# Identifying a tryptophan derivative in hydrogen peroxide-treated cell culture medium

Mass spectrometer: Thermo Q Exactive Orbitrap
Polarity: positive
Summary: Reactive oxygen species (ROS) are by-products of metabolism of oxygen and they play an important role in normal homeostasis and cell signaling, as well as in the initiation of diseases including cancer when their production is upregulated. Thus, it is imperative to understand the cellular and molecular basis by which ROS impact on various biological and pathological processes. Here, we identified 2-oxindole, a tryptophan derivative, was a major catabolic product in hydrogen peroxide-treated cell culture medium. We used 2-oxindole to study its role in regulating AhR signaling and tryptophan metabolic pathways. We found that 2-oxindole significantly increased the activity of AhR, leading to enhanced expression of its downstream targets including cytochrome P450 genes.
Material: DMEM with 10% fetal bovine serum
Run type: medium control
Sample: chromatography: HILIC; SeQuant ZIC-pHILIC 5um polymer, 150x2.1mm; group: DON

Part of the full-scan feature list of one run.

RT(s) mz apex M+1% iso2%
439 136.075 2.5e5 - -
439 240.206 2.0e5 - -
439 92.094 1.8e5 - -
439 212.037 1.6e5 - -
439 263.195 1.5e5 - -
439 285.177 9.6e4 - -
439 190.014 7.1e4 - -
439 178.107 6.0e4 - -
439 253.055 5.4e4 - -
439 432.237 5.0e4 - -
439 130.966 4.4e4 - -
439 209.036 4.3e4 - -
439 236.148 4.3e4 - -
439 163.086 4.0e4 - -
439 174.054 3.9e4 - -
439 353.427 3.8e4 - -
439 416.259 3.6e4 - -
439 461.621 3.6e4 - -
441 85.042 2.9e5 - -
441 141.123 1.8e5 - -
441 132.047 1.7e5 - -
441 131.991 9.5e4 - -
441 370.232 7.6e4 - -
441 270.213 7.2e4 - -
441 131.918 6.8e4 - -
441 252.101 5.4e4 - -
441 88.104 4.6e4 - -
441 242.076 4.5e4 - -
441 247.047 4.3e4 - -
441 132.523 4.3e4 - -
441 131.092 3.8e4 - -
441 111.044 3.7e4 - -
441 423.276 3.7e4 - -
442 86.053 1.0e5 - -
442 123.055 8.1e4 - -
442 125.090 6.9e4 - -
442 319.139 5.2e4 - -
442 161.100 5.1e4 - -
443 173.128 4.5e5 6 -
443 134.102 4.4e5 - -
443 132.019 4.0e5 - -
443 94.066 3.3e5 - -
443 132.184 3.0e5 - -
443 134.108 2.8e5 - -
443 180.145 1.5e5 - -
443 133.127 9.5e4 - -
443 125.083 8.5e4 - -
443 86.140 7.4e4 - -
443 146.081 7.2e4 - -
443 183.185 7.0e4 - -
443 514.310 5.5e4 - -
443 314.170 4.3e4 - -
444 212.039 1.4e5 - -
444 146.060 9.9e4 - -
444 313.113 6.3e4 - -
444 305.049 4.8e4 - -
444 194.021 4.4e4 - -
446 156.076 2.2e5 - -
446 92.126 1.5e5 - -
446 175.010 8.3e4 - -
446 120.045 6.6e4 - -
446 213.093 4.3e4 - -
446 203.102 4.3e4 - -
446 93.117 4.0e4 - -
447 86.082 4.6e5 - -
447 340.106 3.1e5 - -
447 334.092 2.2e5 14 -
447 262.140 1.8e5 - -
447 284.122 5.6e4 - -
447 431.181 4.6e4 - -
447 467.187 4.5e4 - -
447 127.074 4.3e4 - -
447 194.055 3.9e4 - -
447 300.119 3.7e4 - -
447 180.159 3.7e4 - -
448 126.077 3.7e5 - -
448 121.072 1.6e5 - -
448 191.078 1.6e5 - -
448 144.065 5.1e4 - -
448 125.071 4.9e4 - -
450 102.067 1.3e5 - -
451 131.020 1.2e5 - -
452 76.076 1.1e5 - -
452 219.075 7.3e4 - -
452 260.089 3.6e4 - -
453 84.045 1.2e5 - -
453 137.074 4.7e4 - -
453 89.071 3.7e4 - -
455 172.073 4.4e5 8 -
455 307.043 3.3e5 12 -
455 162.076 3.1e5 - -
455 168.089 3.1e5 - -
455 163.072 2.3e5 - -
455 136.063 2.0e5 - -
455 261.086 1.4e5 - -
455 153.028 8.3e4 - -
455 198.075 7.4e4 - -
455 171.076 6.3e4 - -
455 466.227 3.6e4 - -
456 123.055 8.6e4 - -
456 204.086 5.4e4 - -
457 259.987 6.7e4 - -
457 148.993 5.1e4 - -
457 127.061 4.5e4 - -
457 152.056 4.2e4 - -
457 89.055 4.2e4 - -
458 107.967 2.7e5 - -
458 184.002 6.0e4 - -
458 126.066 3.8e4 - -
460 139.088 2.0e5 - -
460 400.181 1.6e5 18 -
460 270.090 1.4e5 - -
460 145.133 9.5e4 - -
460 138.043 7.6e4 - -
460 225.029 6.4e4 - -
460 127.062 4.3e4 - -
460 131.685 4.3e4 - -
461 88.104 7.0e4 - -
461 407.198 5.5e4 - -
461 258.092 4.2e4 - -
462 86.112 4.8e5 14 -
462 265.063 2.7e5 21 -
462 416.259 8.1e4 - -
462 132.523 5.9e4 - -
462 87.079 5.3e4 - -
462 317.120 3.9e4 - -
462 209.051 3.6e4 - -
463 138.122 3.8e5 - -
463 92.126 3.1e5 - -
463 118.109 2.4e5 - -
463 112.051 2.0e5 - -
463 80.050 1.7e5 - -
463 74.087 1.6e5 - -
463 263.195 1.5e5 - -
463 319.053 7.1e4 - -
463 235.912 6.9e4 - -
463 155.154 6.0e4 - -
463 120.091 5.8e4 - -
463 228.231 5.5e4 - -
463 92.062 5.5e4 - -
463 97.065 4.0e4 - -
463 118.016 3.9e4 - -
463 350.206 3.8e4 - -
465 107.967 3.2e5 - -
465 210.078 2.8e5 - -
465 154.083 1.8e5 - -
465 137.112 1.1e5 - -
465 270.213 7.8e4 - -
465 366.186 7.6e4 - -
465 192.944 5.6e4 - -
465 348.160 5.4e4 - -
465 274.070 4.9e4 - -
465 423.276 4.8e4 - -
465 226.194 3.6e4 - -
466 118.064 2.1e5 - -
466 180.145 1.1e5 - -
466 285.177 9.4e4 - -
466 213.159 6.6e4 - -
466 184.063 5.7e4 - -
466 257.073 5.4e4 - -
466 295.096 4.0e4 - -
466 213.093 4.0e4 - -
467 173.128 3.5e5 - -
467 132.184 3.5e5 - -
467 86.140 1.3e5 - -
467 133.071 1.3e5 - -
467 115.076 1.3e5 - -
467 91.114 1.2e5 - -
467 139.208 1.1e5 - -
467 87.079 6.0e4 - -
467 130.086 5.2e4 - -
467 131.685 5.1e4 - -
467 279.251 4.6e4 - -
467 353.428 4.2e4 - -
468 92.094 3.2e5 - -
468 301.150 1.8e5 20 -
468 190.083 1.8e5 - -
468 204.055 1.4e5 - -
468 217.096 7.4e4 - -
468 128.071 6.5e4 - -
468 131.682 6.1e4 - -
468 119.083 5.7e4 - -
468 202.083 5.5e4 - -
468 268.141 5.4e4 - -
468 129.104 5.2e4 - -
468 628.323 5.0e4 - -
468 130.967 4.9e4 - -
468 133.842 4.8e4 - -
468 244.117 4.7e4 - -
470 262.127 3.4e5 - -
470 200.048 3.2e5 - -
470 92.127 2.8e5 - -
470 140.125 1.0e5 - -
470 82.066 7.9e4 - -
470 408.222 5.3e4 - -
470 432.236 5.2e4 - -
470 353.432 5.1e4 - -
470 342.168 4.9e4 - -
470 192.086 4.8e4 - -
470 904.785 4.7e4 - -
